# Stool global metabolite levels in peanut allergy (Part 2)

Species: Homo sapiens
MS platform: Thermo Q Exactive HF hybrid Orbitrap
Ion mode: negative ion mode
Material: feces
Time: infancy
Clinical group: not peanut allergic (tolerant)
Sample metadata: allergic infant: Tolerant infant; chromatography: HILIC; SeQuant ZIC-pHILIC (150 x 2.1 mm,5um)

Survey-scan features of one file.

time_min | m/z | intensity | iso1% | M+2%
5.70 | 229.1189 | 7.0e4 | - | -
5.70 | 188.0351 | 6.1e4 | - | -
5.70 | 199.6005 | 5.5e4 | - | -
5.70 | 228.0949 | 5.5e4 | - | -
5.70 | 163.0064 | 5.1e4 | - | -
5.70 | 117.0184 | 4.7e4 | - | -
5.70 | 153.0549 | 4.3e4 | - | -
5.70 | 256.2364 | 4.1e4 | - | -
5.73 | 239.1035 | 3.4e5 | - | -
5.73 | 226.0846 | 2.7e5 | - | -
5.73 | 392.1131 | 2.0e5 | - | -
5.73 | 421.1477 | 1.8e5 | - | -
5.73 | 486.2457 | 1.8e5 | - | -
5.73 | 204.0131 | 1.6e5 | - | -
5.73 | 267.1460 | 1.4e5 | - | -
5.73 | 153.0665 | 1.4e5 | - | -
5.73 | 115.0392 | 1.4e5 | - | -
5.73 | 277.1192 | 1.2e5 | - | -
5.73 | 209.0122 | 1.0e5 | - | -
5.73 | 236.0560 | 9.1e4 | - | -
5.73 | 96.9688 | 7.8e4 | - | -
5.73 | 235.1699 | 7.7e4 | - | -
5.73 | 316.0943 | 6.8e4 | - | -
5.73 | 183.9907 | 5.9e4 | - | -
5.73 | 116.0708 | 5.8e4 | - | -
5.73 | 91.0543 | 5.8e4 | - | -
5.73 | 202.0753 | 5.3e4 | - | -
5.76 | 355.1181 | 1.4e5 | - | -
5.76 | 197.0484 | 9.8e4 | - | -
5.76 | 220.1387 | 4.5e4 | - | -
5.79 | 281.2486 | 1.5e5 | - | -
5.79 | 224.2884 | 1.1e5 | - | -
5.79 | 199.0971 | 1.0e5 | - | -
5.79 | 287.1249 | 9.0e4 | - | -
5.79 | 249.0878 | 7.2e4 | - | -
5.79 | 142.0869 | 7.2e4 | - | -
5.79 | 705.2861 | 6.6e4 | - | -
5.79 | 198.0622 | 4.3e4 | - | -
5.81 | 226.0857 | 3.3e5 | - | -
5.81 | 297.0614 | 2.7e5 | 28 | -
5.81 | 188.1383 | 2.1e5 | - | -
5.81 | 181.0172 | 2.0e5 | - | -
5.81 | 121.0287 | 1.7e5 | - | -
5.81 | 654.8018 | 1.6e5 | - | -
5.81 | 87.0584 | 1.6e5 | - | -
5.81 | 164.9858 | 1.5e5 | - | -
5.81 | 222.0441 | 1.2e5 | - | -
5.81 | 300.1564 | 1.1e5 | - | -
5.81 | 595.1303 | 1.1e5 | - | -
5.81 | 111.0397 | 1.0e5 | - | -
5.81 | 126.0552 | 9.8e4 | - | -
5.81 | 177.5870 | 8.3e4 | - | -
5.81 | 219.0772 | 8.3e4 | - | -
5.81 | 83.0127 | 7.7e4 | - | -
5.81 | 278.1146 | 7.0e4 | - | -
5.81 | 131.0706 | 6.1e4 | - | -
5.81 | 432.1619 | 5.1e4 | - | -
5.81 | 554.1415 | 4.6e4 | - | -
5.84 | 188.0453 | 2.4e5 | - | -
5.84 | 473.1653 | 1.4e5 | 14 | -
5.84 | 220.1785 | 1.3e5 | - | -
5.84 | 186.0768 | 9.5e4 | - | -
5.84 | 245.1392 | 8.8e4 | - | -
5.84 | 365.1463 | 6.4e4 | - | -
5.84 | 256.0921 | 6.0e4 | - | -
5.84 | 368.1938 | 4.3e4 | - | -
5.84 | 269.0595 | 4.3e4 | - | -
5.84 | 176.0382 | 4.3e4 | - | -
5.84 | 114.0915 | 4.3e4 | - | -
5.87 | 240.0466 | 1.8e5 | 27 | -
5.87 | 377.1927 | 1.6e5 | - | -
5.87 | 114.0551 | 1.3e5 | - | -
5.87 | 201.0875 | 1.1e5 | - | -
5.87 | 358.1983 | 1.1e5 | - | -
5.87 | 225.8916 | 1.1e5 | - | -
5.87 | 159.0293 | 1.0e5 | - | -
5.87 | 436.1985 | 9.9e4 | - | -
5.87 | 167.0377 | 7.9e4 | - | -
5.87 | 785.8092 | 7.6e4 | 59 | -
5.87 | 498.2206 | 6.2e4 | - | -
5.87 | 248.1138 | 5.3e4 | - | -
5.87 | 182.0930 | 5.2e4 | - | -
5.87 | 235.1175 | 5.2e4 | - | -
5.87 | 165.0985 | 4.5e4 | - | -
5.87 | 102.0633 | 4.4e4 | - | -
5.89 | 309.0704 | 3.0e5 | 15 | -
5.89 | 132.0657 | 1.9e5 | - | -
5.89 | 243.1234 | 1.6e5 | - | -
5.89 | 144.9748 | 1.4e5 | - | -
5.89 | 187.0663 | 1.3e5 | - | -
5.89 | 111.0406 | 9.6e4 | - | -
5.89 | 153.0186 | 8.7e4 | - | -
5.89 | 281.1033 | 8.3e4 | - | -
5.89 | 347.1463 | 7.1e4 | - | -
5.89 | 92.0205 | 6.7e4 | - | -
5.89 | 557.2826 | 6.6e4 | - | -
5.89 | 103.0583 | 4.3e4 | - | -
5.89 | 151.0394 | 4.1e4 | - | -
5.92 | 184.0610 | 3.2e5 | - | -
5.92 | 159.0848 | 1.7e5 | - | -
5.92 | 318.1669 | 1.4e5 | - | -
5.92 | 135.0444 | 9.9e4 | - | -
5.92 | 197.0451 | 9.6e4 | - | -
5.92 | 171.1387 | 8.8e4 | - | -
5.92 | 117.0549 | 8.6e4 | - | -
5.92 | 113.0233 | 8.6e4 | - | -
5.92 | 267.6577 | 8.5e4 | - | -
5.92 | 105.0547 | 4.7e4 | - | -
5.92 | 197.1178 | 4.5e4 | - | -
5.92 | 209.1181 | 4.5e4 | - | -
5.92 | 514.2523 | 4.4e4 | - | -
5.92 | 189.0896 | 4.4e4 | - | -
5.92 | 182.0454 | 4.3e4 | - | -
5.94 | 143.1071 | 1.6e5 | - | -
5.94 | 158.0452 | 1.2e5 | - | -
5.94 | 119.0164 | 9.5e4 | - | -
5.94 | 655.3035 | 8.6e4 | - | -
5.94 | 131.0706 | 8.0e4 | - | -
5.94 | 214.0717 | 6.4e4 | - | -
5.94 | 536.3232 | 5.5e4 | - | -
5.94 | 228.0372 | 4.8e4 | - | -
5.94 | 248.0729 | 4.1e4 | - | -
5.96 | 391.1373 | 1.3e5 | - | -
5.96 | 178.5951 | 7.9e4 | - | -
5.96 | 187.0242 | 6.5e4 | - | -
5.96 | 241.0541 | 5.7e4 | - | -
5.96 | 288.0552 | 5.6e4 | - | -
5.96 | 219.1317 | 4.3e4 | - | -
5.98 | 240.5579 | 1.3e5 | - | -
5.98 | 158.0456 | 1.1e5 | - | -
5.98 | 103.9979 | 5.7e4 | - | -
5.98 | 233.1543 | 5.1e4 | - | -
5.98 | 259.0937 | 4.9e4 | - | -
5.98 | 85.0285 | 4.6e4 | - | -
6.01 | 654.3003 | 2.0e5 | - | -
6.01 | 121.0287 | 1.1e5 | - | -
6.01 | 435.8635 | 8.4e4 | - | -
6.01 | 226.0297 | 7.8e4 | - | -
6.01 | 143.0344 | 7.5e4 | - | -
6.01 | 166.0382 | 5.8e4 | - | -
6.01 | 103.0200 | 5.7e4 | - | -
6.01 | 211.0167 | 5.3e4 | - | -
6.01 | 75.0076 | 5.3e4 | - | -
6.01 | 241.0548 | 4.6e4 | - | -
6.03 | 84.0080 | 3.2e5 | - | -
6.03 | 132.0658 | 2.9e5 | - | -
6.03 | 206.0488 | 1.9e5 | - | -
6.03 | 344.1283 | 1.4e5 | 14 | -
6.03 | 114.0550 | 1.3e5 | - | -
6.03 | 255.0735 | 1.1e5 | - | -
6.03 | 186.0764 | 1.0e5 | - | -
6.03 | 185.1291 | 8.3e4 | - | -
6.03 | 135.0445 | 8.1e4 | - | -
6.03 | 104.0425 | 7.1e4 | - | -
6.03 | 163.0395 | 6.8e4 | - | -
6.03 | 278.1142 | 6.7e4 | - | -
6.03 | 249.0992 | 6.3e4 | - | -
6.03 | 219.1005 | 6.0e4 | - | -
6.03 | 95.9791 | 5.9e4 | - | -
6.03 | 241.1193 | 5.6e4 | - | -
6.03 | 160.0609 | 5.6e4 | - | -
6.03 | 259.1490 | 5.6e4 | - | -
6.03 | 114.9354 | 5.3e4 | - | -
6.03 | 249.0914 | 5.0e4 | - | -
6.03 | 152.0345 | 4.6e4 | - | -
6.03 | 260.6496 | 4.5e4 | - | -
6.05 | 216.0874 | 2.5e5 | - | -
6.05 | 166.0537 | 2.1e5 | - | -
6.05 | 201.0877 | 1.3e5 | - | -
6.05 | 257.0780 | 1.2e5 | - | -
6.05 | 160.4266 | 1.2e5 | - | -
6.05 | 263.0773 | 1.1e5 | - | -
6.05 | 130.0866 | 1.0e5 | - | -
6.05 | 151.9838 | 9.2e4 | - | -
6.05 | 105.0546 | 8.9e4 | - | -
6.05 | 359.1938 | 8.1e4 | - | -
6.05 | 131.0706 | 7.8e4 | - | -
6.05 | 236.1069 | 7.5e4 | - | -
6.05 | 256.0657 | 6.7e4 | - | -
6.05 | 113.0234 | 6.7e4 | - | -
6.05 | 98.0236 | 5.6e4 | - | -
6.05 | 185.6028 | 5.5e4 | - | -
6.05 | 312.1928 | 5.1e4 | - | -
6.05 | 269.1397 | 5.1e4 | - | -
6.05 | 211.1268 | 5.1e4 | - | -
6.05 | 439.2700 | 5.0e4 | - | -
6.05 | 158.1172 | 4.2e4 | - | -
6.05 | 167.0818 | 4.2e4 | - | -
6.05 | 443.2151 | 4.0e4 | - | -
6.07 | 106.0401 | 3.2e5 | - | -
6.07 | 159.0850 | 1.9e5 | - | -
6.07 | 109.0400 | 9.2e4 | - | -
6.07 | 146.4229 | 6.9e4 | - | -
6.07 | 284.1617 | 6.6e4 | - | -
6.07 | 83.0239 | 6.5e4 | - | -
6.07 | 153.0664 | 6.4e4 | - | -
6.07 | 182.1009 | 6.2e4 | - | -
6.07 | 152.0348 | 5.6e4 | - | -
6.07 | 104.0164 | 4.6e4 | - | -
6.07 | 211.1288 | 4.4e4 | - | -
6.07 | 233.0543 | 4.1e4 | - | -
6.07 | 207.0773 | 4.0e4 | - | -
6.10 | 73.0170 | 3.0e5 | - | -
6.10 | 115.0756 | 1.7e5 | - | -
6.10 | 422.1754 | 1.7e5 | - | -
6.10 | 224.2887 | 1.1e5 | - | -
6.10 | 309.0554 | 5.8e4 | - | -
6.10 | 297.5630 | 5.7e4 | - | -
6.10 | 207.0876 | 5.2e4 | - | -
6.10 | 91.0390 | 5.2e4 | - | -
6.10 | 298.1409 | 4.6e4 | - | -
6.12 | 93.0335 | 1.6e5 | - | -
6.12 | 88.0474 | 1.4e5 | - | -
6.12 | 130.0502 | 1.2e5 | - | -
6.12 | 142.0503 | 1.1e5 | - | -
6.12 | 113.0236 | 1.0e5 | - | -
6.12 | 132.0118 | 9.8e4 | - | -
6.12 | 126.0553 | 5.8e4 | - | -
6.12 | 100.0388 | 5.6e4 | - | -
6.12 | 224.0564 | 5.0e4 | - | -
6.12 | 289.1600 | 4.8e4 | - | -
6.14 | 73.0393 | 2.6e5 | - | -
6.14 | 419.2035 | 1.2e5 | - | -
6.14 | 105.0549 | 9.9e4 | - | -
6.14 | 125.0348 | 9.2e4 | - | -
6.14 | 119.0165 | 8.8e4 | - | -
6.14 | 243.0508 | 7.3e4 | - | -
6.14 | 248.0927 | 6.4e4 | - | -
6.14 | 295.0638 | 4.8e4 | - | -
6.14 | 263.5792 | 4.3e4 | - | -
6.14 | 76.9689 | 4.2e4 | - | -
6.14 | 430.1822 | 4.0e4 | - | -
6.16 | 131.0342 | 1.1e5 | - | -
6.16 | 295.0548 | 7.1e4 | - | -
6.16 | 618.2904 | 6.7e4 | 98 | -
6.16 | 186.0439 | 4.9e4 | - | -
6.16 | 371.1093 | 4.5e4 | - | -
6.18 | 110.9747 | 1.9e5 | - | -
6.18 | 271.1299 | 1.2e5 | - | -
6.18 | 122.0240 | 7.4e4 | - | -
6.18 | 145.0134 | 6.4e4 | - | -
6.18 | 282.5579 | 5.4e4 | - | -
6.18 | 112.0396 | 5.1e4 | - | -
6.18 | 160.7609 | 4.7e4 | - | -
6.18 | 377.1455 | 4.7e4 | - | -
6.21 | 255.0985 | 2.4e5 | - | -
6.21 | 165.0299 | 2.1e5 | - | -
6.21 | 143.1071 | 1.7e5 | - | -
6.21 | 131.0343 | 1.3e5 | - | -
6.21 | 72.8804 | 1.1e5 | - | -
6.21 | 132.0117 | 1.1e5 | - | -
6.21 | 116.0709 | 1.0e5 | - | -
6.21 | 785.3081 | 9.7e4 | - | -
6.21 | 142.0615 | 8.3e4 | - | -
6.21 | 131.0707 | 7.3e4 | - | -
6.21 | 282.1027 | 5.4e4 | - | -
6.21 | 692.2517 | 4.9e4 | - | -
6.21 | 159.0658 | 4.8e4 | - | -
6.21 | 420.2071 | 4.4e4 | - | -
6.21 | 158.1179 | 4.2e4 | - | -
6.24 | 144.9748 | 1.8e5 | - | -
6.24 | 420.1598 | 1.6e5 | 27 | -
6.24 | 372.2138 | 1.2e5 | 17 | -
6.24 | 145.0137 | 8.0e4 | - | -
6.24 | 241.1442 | 6.7e4 | - | -
6.24 | 160.4264 | 5.8e4 | - | -
6.24 | 337.0713 | 5.5e4 | - | -
6.24 | 330.0863 | 5.1e4 | - | -
6.24 | 145.0330 | 4.6e4 | - | -
6.24 | 199.0608 | 4.2e4 | - | -
6.24 | 374.2335 | 4.2e4 | - | -
6.24 | 503.2498 | 4.2e4 | - | -
6.26 | 202.0716 | 1.4e5 | - | -
6.26 | 315.1674 | 9.4e4 | - | -
6.26 | 352.1070 | 9.3e4 | - | -
6.26 | 177.0220 | 8.7e4 | - | -
6.26 | 243.0983 | 7.8e4 | - | -
6.26 | 146.0814 | 7.0e4 | - | -
6.26 | 166.0502 | 4.9e4 | - | -
6.29 | 160.0067 | 2.6e5 | - | -
6.29 | 110.9749 | 2.4e5 | - | -
6.29 | 218.0445 | 1.4e5 | - | -
6.29 | 88.0476 | 9.4e4 | - | -
6.29 | 88.0394 | 7.8e4 | - | -
6.29 | 279.0904 | 5.6e4 | - | -
6.29 | 180.0411 | 5.0e4 | - | -
6.29 | 241.0826 | 4.4e4 | - | -
6.32 | 142.0501 | 1.5e5 | - | -
6.32 | 195.0327 | 1.5e5 | - | -
6.32 | 282.0559 | 1.4e5 | - | -
6.32 | 131.0343 | 1.2e5 | - | -
6.32 | 363.1406 | 1.1e5 | - | -
6.32 | 400.1724 | 7.4e4 | - | -
6.32 | 124.0064 | 7.2e4 | - | -
6.34 | 130.0630 | 4.9e4 | - | -
6.34 | 197.0563 | 4.8e4 | - | -
6.34 | 115.0390 | 4.7e4 | - | -
6.34 | 192.9126 | 4.5e4 | - | -
6.34 | 100.0028 | 4.1e4 | - | -
6.34 | 144.5574 | 4.1e4 | - | -
6.37 | 453.2240 | 6.7e4 | - | -
6.37 | 155.0456 | 6.6e4 | - | -
6.37 | 299.1248 | 6.5e4 | - | -
6.37 | 560.7661 | 4.7e4 | - | -
6.39 | 288.1564 | 3.0e5 | - | -
6.39 | 230.0884 | 2.7e5 | 39 | -
6.39 | 437.2139 | 2.5e5 | 25 | -
6.39 | 147.0654 | 2.2e5 | - | -
6.39 | 156.0659 | 2.0e5 | - | -
6.39 | 221.0931 | 1.5e5 | - | -
6.39 | 259.1181 | 1.3e5 | - | -
6.39 | 167.0012 | 1.0e5 | - | -
6.39 | 393.1878 | 8.6e4 | - | -
6.39 | 174.0969 | 8.4e4 | - | -
6.39 | 317.1242 | 8.3e4 | - | -
6.39 | 141.0546 | 7.6e4 | - | -
6.39 | 145.0496 | 7.4e4 | - | -
6.39 | 240.0852 | 7.1e4 | - | -
6.39 | 326.1245 | 6.8e4 | - | -
6.39 | 146.0817 | 6.4e4 | - | -
6.39 | 878.3484 | 6.2e4 | - | -
6.39 | 371.2661 | 6.1e4 | - | -
6.39 | 96.9686 | 5.6e4 | - | -
6.39 | 96.2323 | 4.6e4 | - | -
6.39 | 107.8849 | 4.3e4 | - | -
6.42 | 185.5740 | 2.9e5 | - | -
6.42 | 261.1342 | 2.6e5 | - | -
6.42 | 372.1563 | 1.8e5 | 34 | -
6.42 | 218.0455 | 1.7e5 | - | -
6.42 | 226.1078 | 1.4e5 | - | -
6.42 | 355.1623 | 1.0e5 | - | -
6.42 | 634.7989 | 9.9e4 | - | -
6.42 | 149.0579 | 9.9e4 | - | -
6.42 | 282.1102 | 9.8e4 | - | -
6.42 | 194.0452 | 7.1e4 | - | -
6.42 | 229.0978 | 6.8e4 | - | -
6.42 | 236.0703 | 5.5e4 | - | -
6.42 | 270.0673 | 5.5e4 | - | -
6.42 | 130.0646 | 5.5e4 | - | -
6.42 | 245.1333 | 5.5e4 | - | -
6.42 | 237.1240 | 5.3e4 | - | -
6.42 | 565.1200 | 4.9e4 | - | -
6.42 | 77.9452 | 4.2e4 | - | -
6.45 | 241.1077 | 2.1e5 | - | -
6.45 | 73.0057 | 1.2e5 | - | -
6.45 | 250.6059 | 9.3e4 | - | -
6.45 | 163.0606 | 7.9e4 | - | -
6.45 | 124.0066 | 5.7e4 | - | -
6.48 | 134.0464 | 1.7e5 | - | -
6.48 | 140.0344 | 8.0e4 | - | -
6.48 | 202.1080 | 7.2e4 | - | -
6.48 | 167.0163 | 5.0e4 | - | -
6.50 | 244.1301 | 3.1e5 | - | -
6.50 | 141.0550 | 1.7e5 | - | -
6.50 | 345.1778 | 1.2e5 | - | -
6.50 | 144.5577 | 1.1e5 | - | -
6.50 | 866.3335 | 1.1e5 | - | -
6.50 | 171.1382 | 1.1e5 | - | -
6.50 | 114.0551 | 1.1e5 | - | -
6.50 | 215.1284 | 6.5e4 | - | -
6.50 | 439.2695 | 6.2e4 | - | -
6.50 | 131.0530 | 6.2e4 | - | -
6.50 | 165.0302 | 6.2e4 | - | -
6.53 | 82.9530 | 3.5e5 | - | -
6.53 | 121.0287 | 1.2e5 | - | -
6.53 | 302.0645 | 1.2e5 | - | -
6.53 | 400.1612 | 1.1e5 | - | -
6.53 | 274.1407 | 1.0e5 | - | -
6.53 | 173.0814 | 1.0e5 | - | -
6.53 | 158.0818 | 9.2e4 | - | -
6.53 | 199.1695 | 8.8e4 | - | -
6.53 | 785.8105 | 8.6e4 | - | -
6.53 | 101.0235 | 8.1e4 | - | -
6.53 | 210.6274 | 7.5e4 | - | -
6.53 | 273.1709 | 6.5e4 | - | -
6.53 | 130.0655 | 6.4e4 | - | -
6.53 | 262.0695 | 6.1e4 | - | -
6.53 | 251.1033 | 6.1e4 | - | -
6.53 | 237.0726 | 5.9e4 | - | -
6.53 | 96.2283 | 4.7e4 | - | -
6.53 | 335.1056 | 4.2e4 | - | -
6.53 | 91.0543 | 4.1e4 | - | -
6.55 | 142.0502 | 1.7e5 | - | -
6.55 | 71.0127 | 1.4e5 | - | -
6.55 | 421.8601 | 1.4e5 | - | -
6.55 | 341.1021 | 1.2e5 | - | -
6.55 | 117.0549 | 1.1e5 | - | -
6.55 | 116.0708 | 7.6e4 | - | -
6.55 | 267.1238 | 7.2e4 | - | -
6.55 | 140.0652 | 6.8e4 | - | -
6.55 | 282.0617 | 6.6e4 | - | -
6.55 | 91.0386 | 6.2e4 | - | -
6.55 | 87.0591 | 6.0e4 | - | -
6.59 | 84.9502 | 2.7e5 | - | -
6.59 | 88.0391 | 1.5e5 | - | -
6.59 | 208.0609 | 9.2e4 | - | -
6.59 | 101.0230 | 9.2e4 | - | -
6.59 | 95.9791 | 7.4e4 | - | -
6.59 | 206.0455 | 7.0e4 | - | -
6.59 | 866.8349 | 6.6e4 | - | -
